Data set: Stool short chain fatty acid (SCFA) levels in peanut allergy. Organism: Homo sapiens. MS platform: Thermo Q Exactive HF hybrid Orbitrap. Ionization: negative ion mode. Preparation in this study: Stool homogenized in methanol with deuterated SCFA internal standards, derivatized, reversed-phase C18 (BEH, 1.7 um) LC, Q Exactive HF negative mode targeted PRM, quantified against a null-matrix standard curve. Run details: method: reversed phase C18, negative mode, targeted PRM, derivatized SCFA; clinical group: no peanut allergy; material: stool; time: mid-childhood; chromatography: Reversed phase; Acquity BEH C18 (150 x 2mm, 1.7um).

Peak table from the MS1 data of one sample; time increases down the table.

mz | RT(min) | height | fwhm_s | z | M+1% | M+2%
253.955 | 8.37 | 2.5e4 | 60 | - | - | -
327.974 | 8.37 | 1.3e4 | 59 | - | - | -
228.994 | 8.37 | 1.2e4 | 30 | - | - | -
318.110 | 8.37 | 8.1e3 | 3 | - | - | -
339.911 | 8.37 | 7.9e3 | 3 | - | - | -
225.168 | 8.37 | 6.4e3 | 13 | - | - | -
355.894 | 8.37 | 5.3e3 | 9 | - | - | -
233.947 | 8.38 | 1.6e4 | 60 | - | - | -
363.870 | 8.38 | 8.6e3 | 17 | - | - | -
174.996 | 8.38 | 1.9e4 | 2 | - | - | -
316.198 | 8.38 | 1.4e4 | 3 | - | - | -
427.859 | 8.39 | 2.2e4 | 62 | - | - | -
166.907 | 8.39 | 1.3e4 | 60 | - | - | -
212.020 | 8.39 | 8.0e3 | 40 | - | - | -
174.915 | 8.39 | 2.3e4 | 3 | - | - | -
248.900 | 8.39 | 1.3e4 | 32 | - | - | -
324.883 | 8.39 | 8.3e3 | 12 | - | - | -
272.955 | 8.39 | 7.3e3 | 28 | - | - | -
259.155 | 8.39 | 5.6e3 | 4 | - | - | -
273.919 | 8.40 | 1.1e4 | 58 | - | - | -
375.844 | 8.40 | 1.1e4 | 28 | - | - | -
168.906 | 8.40 | 5.8e3 | 10 | - | - | -
155.045 | 8.40 | 5.3e3 | 6 | - | - | -
284.955 | 8.40 | 4.7e3 | 2 | - | - | -
375.879 | 8.40 | 2.2e4 | 68 | - | - | -
276.923 | 8.40 | 7.3e3 | 12 | - | - | -
160.841 | 8.41 | 1.2e4 | 54 | - | - | -
392.870 | 8.41 | 6.1e3 | 10 | - | - | -
338.100 | 8.41 | 6.2e3 | 4 | - | - | -
295.906 | 8.42 | 5.5e3 | 14 | - | - | -
180.813 | 8.42 | 5.5e3 | 2 | - | - | -
151.012 | 8.42 | 5.3e3 | 2 | - | - | -
163.039 | 8.42 | 5.2e3 | 2 | - | - | -
284.932 | 8.43 | 5.3e3 | 4 | - | - | -
363.889 | 8.43 | 4.8e3 | 2 | - | - | -
485.105 | 8.43 | 8.4e3 | 2 | - | - | -
209.919 | 8.43 | 6.8e3 | 6 | - | - | -
392.870 | 8.43 | 5.0e3 | 19 | - | - | -
453.094 | 8.44 | 8.6e3 | 2 | - | - | -
480.113 | 8.44 | 7.1e3 | 3 | - | - | -
227.967 | 8.44 | 6.1e3 | 29 | - | - | -
220.913 | 8.44 | 5.6e3 | 15 | - | - | -
441.893 | 8.44 | 5.0e3 | 2 | - | - | -
224.883 | 8.44 | 4.8e3 | 3 | - | - | -
187.934 | 8.44 | 6.5e3 | 34 | - | - | -
196.025 | 8.44 | 5.3e3 | 13 | - | - | -
169.086 | 8.44 | 5.1e3 | 4 | - | - | -
210.929 | 8.44 | 4.9e3 | 4 | - | - | -
214.949 | 8.44 | 4.7e3 | 19 | - | - | -
207.919 | 8.45 | 1.0e4 | 58 | - | - | -
301.031 | 8.45 | 4.8e3 | 11 | - | - | -
199.939 | 8.45 | 5.2e3 | 2 | - | - | -
239.015 | 8.46 | 6.1e3 | 31 | - | - | -
318.953 | 8.46 | 7.2e3 | 45 | - | - | -
433.838 | 8.46 | 5.8e3 | 6 | - | - | -
174.002 | 8.47 | 8.2e3 | 44 | - | - | -
224.913 | 8.47 | 7.8e3 | 17 | - | - | -
190.888 | 8.47 | 6.6e3 | 15 | - | - | -
337.080 | 8.47 | 6.5e3 | 3 | - | - | -
249.905 | 8.47 | 5.5e3 | 19 | - | - | -
400.910 | 8.47 | 5.4e3 | 9 | - | - | -
320.891 | 8.47 | 4.9e3 | 5 | - | - | -
228.903 | 8.47 | 9.4e3 | 25 | - | - | -
211.097 | 8.47 | 5.0e3 | 3 | - | - | -
210.930 | 8.47 | 4.8e3 | 4 | - | - | -
384.132 | 8.48 | 1.0e4 | 3 | - | - | -
339.912 | 8.48 | 8.7e3 | 10 | - | - | -
180.931 | 8.48 | 6.7e3 | 6 | - | - | -
158.014 | 8.48 | 4.8e3 | 3 | - | - | -
215.010 | 8.48 | 2.2e4 | 2 | - | - | -
368.087 | 8.48 | 1.7e4 | 3 | - | - | -
338.073 | 8.48 | 1.4e4 | 3 | - | - | -
249.919 | 8.48 | 8.4e3 | 26 | - | - | -
306.074 | 8.48 | 8.2e3 | 3 | - | - | -
187.873 | 8.48 | 7.5e3 | 16 | - | - | -
173.118 | 8.48 | 6.8e3 | 13 | - | - | -
317.893 | 8.48 | 4.7e3 | 9 | - | - | -
174.997 | 8.48 | 2.3e4 | 10 | - | - | -
414.093 | 8.48 | 1.9e4 | 3 | 1 | 23 | -
181.016 | 8.48 | 1.1e4 | 13 | - | - | -
255.922 | 8.48 | 7.8e3 | 20 | - | - | -
225.916 | 8.48 | 7.3e3 | 29 | - | - | -
287.913 | 8.48 | 6.4e3 | 29 | - | - | -
226.900 | 8.48 | 5.7e3 | 4 | - | - | -
181.937 | 8.48 | 5.3e3 | 17 | - | - | -
183.913 | 8.48 | 5.2e3 | 12 | - | - | -
316.888 | 8.49 | 7.6e3 | 17 | - | - | -
410.813 | 8.49 | 6.6e3 | 2 | - | - | -
231.956 | 8.49 | 5.0e3 | 6 | - | - | -
269.907 | 8.49 | 8.3e3 | 44 | - | - | -
254.942 | 8.49 | 5.1e3 | 4 | - | - | -
308.908 | 8.49 | 5.0e3 | 8 | - | - | -
235.991 | 8.50 | 1.6e4 | 10 | - | - | -
209.085 | 8.50 | 9.0e3 | 3 | - | - | -
366.888 | 8.50 | 7.3e3 | 43 | - | - | -
180.812 | 8.50 | 6.7e3 | 21 | - | - | -
363.889 | 8.50 | 6.3e3 | 13 | - | - | -
475.861 | 8.50 | 6.3e3 | 34 | - | - | -
230.900 | 8.50 | 5.8e3 | 22 | - | - | -
232.987 | 8.50 | 5.5e3 | 47 | - | - | -
